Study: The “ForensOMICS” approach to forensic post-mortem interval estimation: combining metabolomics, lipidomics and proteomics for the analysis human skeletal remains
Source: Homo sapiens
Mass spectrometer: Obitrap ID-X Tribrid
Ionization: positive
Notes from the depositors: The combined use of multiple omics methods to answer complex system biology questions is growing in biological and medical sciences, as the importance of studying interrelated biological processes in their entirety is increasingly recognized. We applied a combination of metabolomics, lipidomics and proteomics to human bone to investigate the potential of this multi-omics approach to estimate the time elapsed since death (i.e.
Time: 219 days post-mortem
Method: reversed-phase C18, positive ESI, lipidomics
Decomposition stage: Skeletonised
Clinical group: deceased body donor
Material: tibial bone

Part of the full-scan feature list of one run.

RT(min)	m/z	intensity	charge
3.31	518.889	2.4e5	-
3.31	441.384	1.8e5	-
3.31	1039.779	1.6e5	-
3.31	909.620	1.6e5	-
3.35	568.478	4.8e5	1
3.35	607.094	4.6e5	-
3.35	495.467	4.6e5	1
3.35	1142.679	4.2e5	1
3.35	541.416	3.6e5	-
3.35	490.425	2.9e5	1
3.39	699.502	4.7e5	1
3.39	1006.659	1.9e5	-
3.40	963.594	7.7e5	1
3.40	533.718	7.1e5	-
3.40	391.405	5.5e5	-
3.40	800.560	5.2e5	-
3.40	1008.653	5.0e5	1
3.40	750.609	5.0e5	-
3.40	636.779	4.6e5	3
3.40	778.547	4.6e5	-
3.40	509.483	4.5e5	-
3.40	583.075	4.2e5	-
3.40	554.462	4.0e5	-
3.40	760.578	3.9e5	-
3.40	793.063	3.7e5	-
3.40	541.450	3.2e5	-
3.40	492.865	3.2e5	-
3.40	528.498	3.1e5	-
3.40	524.415	3.1e5	-
3.40	569.069	3.1e5	-
3.40	379.319	2.9e5	-
3.40	496.877	2.8e5	-
3.40	596.509	2.8e5	-
3.40	402.395	2.7e5	-
3.40	680.806	2.5e5	-
3.40	510.486	2.5e5	-
3.40	407.337	2.5e5	-
3.40	641.777	2.3e5	-
3.40	510.366	2.3e5	-
3.40	440.335	2.2e5	-
3.40	378.330	2.2e5	-
3.40	1007.662	2.1e5	-
3.40	986.579	2.1e5	-
3.40	554.392	2.1e5	-
3.40	455.349	2.1e5	-
3.40	674.500	2.0e5	-
3.40	462.358	2.0e5	-
3.40	519.405	1.9e5	-
3.40	977.609	1.9e5	-
3.40	612.468	1.9e5	-
3.40	580.529	1.9e5	-
3.40	517.473	1.8e5	-
3.40	1035.690	1.7e5	-
3.40	530.441	1.6e5	-
3.40	665.466	1.6e5	-
3.43	575.412	2.2e5	-
3.44	422.384	8.0e5	-
3.44	682.547	6.3e5	1
3.44	1168.848	4.3e5	-
3.44	524.452	4.1e5	1
3.44	553.724	4.1e5	3
3.44	876.661	3.5e5	-
3.44	1125.825	3.3e5	-
3.44	687.503	3.1e5	-
3.44	716.551	3.0e5	-
3.44	923.637	2.3e5	-
3.44	467.414	2.1e5	-
3.44	592.460	2.0e5	-
3.45	510.436	5.6e5	-
3.45	554.462	3.8e5	-
3.45	598.488	2.5e5	-
3.45	474.863	2.3e5	2
3.45	804.604	1.8e5	-
3.47	437.342	1.7e5	-
3.52	732.243	4.0e5	-
3.53	411.326	4.1e5	1
3.53	461.364	3.2e5	2
3.53	445.120	2.6e5	-
3.53	651.790	2.2e5	-
3.54	713.517	2.5e5	1
3.55	730.244	7.1e5	1
3.58	563.737	2.7e5	-
3.59	590.444	6.3e5	1
3.59	977.610	2.8e5	-
3.59	490.425	2.3e5	-
3.60	700.533	1.7e5	-
3.62	598.487	4.4e5	1
3.63	597.483	4.8e5	-
3.63	454.426	2.2e5	-
3.66	665.521	3.6e5	1
3.66	682.547	3.0e5	1
3.68	717.520	3.9e5	1
3.68	436.400	3.4e5	-
3.68	629.467	3.1e5	-
3.68	945.650	2.9e5	-
3.68	423.388	2.3e5	-
3.68	573.535	2.2e5	-
3.68	805.571	1.9e5	-
3.68	409.371	1.8e5	-
3.68	739.535	1.8e5	-
3.68	696.011	1.8e5	-
3.68	568.441	1.6e5	-
3.69	536.403	1.9e5	-
3.71	395.363	4.6e5	1
3.71	561.534	3.0e5	1
3.71	420.405	2.6e5	-
3.72	436.342	6.2e5	1
3.72	391.284	4.6e5	1
3.72	375.347	3.8e5	1
3.73	955.568	2.6e5	1
3.73	413.266	1.9e5	-
3.73	656.453	1.8e5	-
3.73	641.776	1.8e5	-
3.77	939.594	8.0e5	1
3.77	1036.702	3.2e5	1
3.77	620.524	2.1e5	-
3.77	393.210	2.1e5	-
3.80	991.645	7.4e5	1
3.80	440.326	7.3e5	1
3.80	512.371	7.1e5	-
3.80	531.386	7.0e5	-
3.80	822.070	6.6e5	-
3.80	444.384	6.1e5	1
3.80	509.417	5.1e5	-
3.80	399.308	5.0e5	-
3.80	999.592	4.9e5	1
3.80	429.318	4.8e5	1
3.80	576.412	4.3e5	-
3.80	393.298	4.0e5	-
3.80	663.463	3.9e5	-
3.80	696.562	3.8e5	1
3.80	977.610	3.8e5	1
3.80	649.448	3.7e5	-
3.80	610.486	3.7e5	-
3.80	1008.738	3.5e5	-
3.80	1025.611	3.4e5	-
3.80	647.431	3.4e5	-
3.80	605.422	3.3e5	-
3.80	707.491	3.3e5	-
3.80	533.504	3.1e5	-
3.80	664.463	3.0e5	1
3.80	751.517	3.0e5	-
3.80	535.446	2.9e5	-
3.80	777.574	2.6e5	-
3.80	946.152	2.5e5	-
3.80	752.518	2.5e5	-
3.80	385.293	2.4e5	-
3.80	968.164	2.3e5	-
3.80	701.515	2.2e5	-
3.80	457.350	2.2e5	-
3.80	1184.843	2.2e5	-
3.80	599.462	2.1e5	-
3.80	839.568	2.0e5	-
3.80	545.365	2.0e5	-
3.80	693.475	2.0e5	-
3.80	501.340	1.9e5	-
3.80	529.422	1.9e5	-
3.80	461.363	1.9e5	-
3.80	1017.659	1.9e5	1
3.80	1079.715	1.9e5	-
3.80	597.448	1.9e5	-
3.80	680.538	1.8e5	-
3.80	617.473	1.7e5	-
3.80	921.689	1.7e5	-
3.80	501.377	1.7e5	-
3.81	575.412	6.5e5	-
3.81	472.378	5.8e5	1
3.81	473.345	5.5e5	-
3.81	733.547	5.4e5	1
3.81	517.371	5.2e5	-
3.81	418.345	5.1e5	-
3.81	1003.628	2.9e5	1
3.81	708.491	2.6e5	-
3.81	463.402	2.5e5	-
3.81	594.545	2.0e5	-
3.81	1129.778	1.9e5	-
3.81	633.453	1.7e5	-
3.81	386.342	1.7e5	-
3.83	619.438	7.3e5	1
3.83	561.397	5.2e5	1
3.83	679.535	4.3e5	-
3.83	1056.730	3.7e5	1
3.83	1078.712	3.6e5	-
3.83	1026.613	3.3e5	-
3.83	795.543	3.0e5	-
3.83	622.480	2.8e5	-
3.83	665.423	2.7e5	-
3.83	382.368	2.2e5	-
3.83	651.505	2.2e5	-
3.83	585.476	2.1e5	-
3.83	1097.794	2.0e5	-
3.83	627.437	1.8e5	-
3.83	908.649	1.7e5	-
3.85	594.466	2.4e5	-
3.85	457.314	2.0e5	-
3.85	455.371	1.8e5	-
3.87	614.444	5.7e5	-
3.87	629.421	3.9e5	-
3.87	609.485	3.7e5	-
3.87	724.592	3.5e5	-
